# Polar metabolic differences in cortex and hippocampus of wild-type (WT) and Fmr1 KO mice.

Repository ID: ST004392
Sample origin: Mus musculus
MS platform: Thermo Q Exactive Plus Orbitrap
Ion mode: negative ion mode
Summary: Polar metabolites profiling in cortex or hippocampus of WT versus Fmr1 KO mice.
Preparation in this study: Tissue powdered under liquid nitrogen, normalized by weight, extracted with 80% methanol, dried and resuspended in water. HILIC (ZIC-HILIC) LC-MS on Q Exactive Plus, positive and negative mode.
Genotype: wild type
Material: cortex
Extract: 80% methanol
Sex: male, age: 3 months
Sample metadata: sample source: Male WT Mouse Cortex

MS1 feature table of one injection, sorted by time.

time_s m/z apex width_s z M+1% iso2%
871 131.035 7.6e4 6 - - -
877 132.056 2.8e5 20 - - -
877 145.051 2.0e5 7 - - -
877 131.035 1.2e5 6 - - -
877 134.035 1.2e5 23 - - -
877 175.062 7.4e4 15 - - -
877 107.024 7.3e4 15 - - -
877 162.066 6.9e4 15 - - -
877 186.078 6.6e4 7 - - -
877 110.035 6.4e4 16 - - -
877 187.062 5.2e4 18 - - -
877 172.062 5.0e4 22 - - -
877 144.056 4.8e4 15 - - -
877 164.046 4.7e4 6 - - -
877 198.078 4.1e4 15 - - -
877 639.207 4.0e4 6 - - -
877 190.073 3.5e4 12 - - -
877 116.024 3.3e4 7 - - -
877 135.055 3.2e4 25 - - -
877 123.019 3.2e4 7 - - -
879 121.028 2.6e5 35 - - -
879 128.034 2.4e5 9 - - -
879 88.039 2.1e5 13 - - -
879 129.091 2.1e5 18 - - -
879 136.051 1.3e5 16 - - -
879 91.029 1.2e5 13 - - -
879 118.040 1.1e5 16 - - -
879 147.067 7.9e4 10 - - -
879 149.046 6.2e4 15 - - -
879 95.024 6.0e4 16 - - -
879 166.061 3.3e4 22 - - -
879 133.040 3.2e4 7 - - -
880 135.029 3.0e4 23 - - -
882 143.107 2.5e5 20 - - -
884 216.089 4.1e4 7 - - -
886 131.035 1.1e5 9 - - -
886 160.051 5.3e4 7 - - -
886 202.073 4.4e4 15 - - -
886 93.008 4.2e4 7 - - -
886 174.066 3.1e4 22 - - -
886 122.024 3.0e4 35 - - -
887 148.961 3.6e4 104 - - -
889 134.959 3.7e4 183 - - -
890 78.958 2.1e5 10 - - -
890 94.992 1.8e5 47 - - -
893 128.034 2.0e5 19 - - -
895 139.050 3.7e4 18 - - -
895 190.073 3.6e4 16 - - -
896 132.056 2.5e5 16 - - -
896 163.062 1.3e5 18 - - -
896 131.035 1.2e5 10 - - -
896 91.029 1.2e5 7 - - -
896 134.035 1.1e5 18 - - -
896 133.051 8.1e4 18 - - -
896 107.024 7.4e4 16 - - -
896 162.066 6.7e4 16 - - -
896 189.078 5.7e4 12 - - -
896 144.056 5.1e4 16 - - -
896 202.073 4.8e4 18 - - -
896 119.024 4.7e4 10 - - -
896 173.046 4.5e4 12 - - -
896 177.077 4.3e4 18 - - -
896 146.035 3.8e4 18 - - -
896 166.061 3.4e4 18 - - -
896 138.066 3.3e4 7 - - -
896 135.055 3.3e4 7 - - -
898 214.073 3.0e4 7 - - -
899 90.970 2.3e5 142 - - -
899 198.078 4.0e4 9 - - -
899 146.071 3.8e4 12 - - -
901 143.107 2.3e5 13 - - -
901 78.958 2.2e5 20 - - -
901 133.040 5.6e4 9 - - -
901 93.008 5.0e4 18 - - -
901 164.046 4.1e4 15 - - -
901 216.089 3.9e4 10 - - -
901 152.046 3.5e4 15 - - -
905 94.992 2.0e5 4 - - -
906 91.029 1.2e5 10 - - -
906 131.035 1.2e5 7 - - -
911 115.075 2.9e5 53 - - -
911 88.039 2.6e5 32 - - -
911 90.026 1.1e5 101 - - -
914 144.056 5.7e4 9 - - -
914 138.066 4.0e4 10 - - -
915 122.035 3.0e5 7 - - -
915 148.051 2.7e5 9 - - -
915 121.040 2.3e5 94 - - -
915 91.029 2.3e5 7 - - -
915 134.035 2.1e5 9 - - -
915 136.051 2.1e5 9 - - -
915 121.051 2.0e5 7 - - -
915 163.062 1.9e5 9 - - -
915 120.056 1.9e5 9 - - -
915 157.051 1.7e5 9 - - -
915 92.024 1.7e5 9 - - -
915 130.040 1.6e5 9 - - -
915 117.928 1.6e5 32 - - -
915 159.067 1.6e5 7 - - -
915 133.051 1.6e5 7 - - -
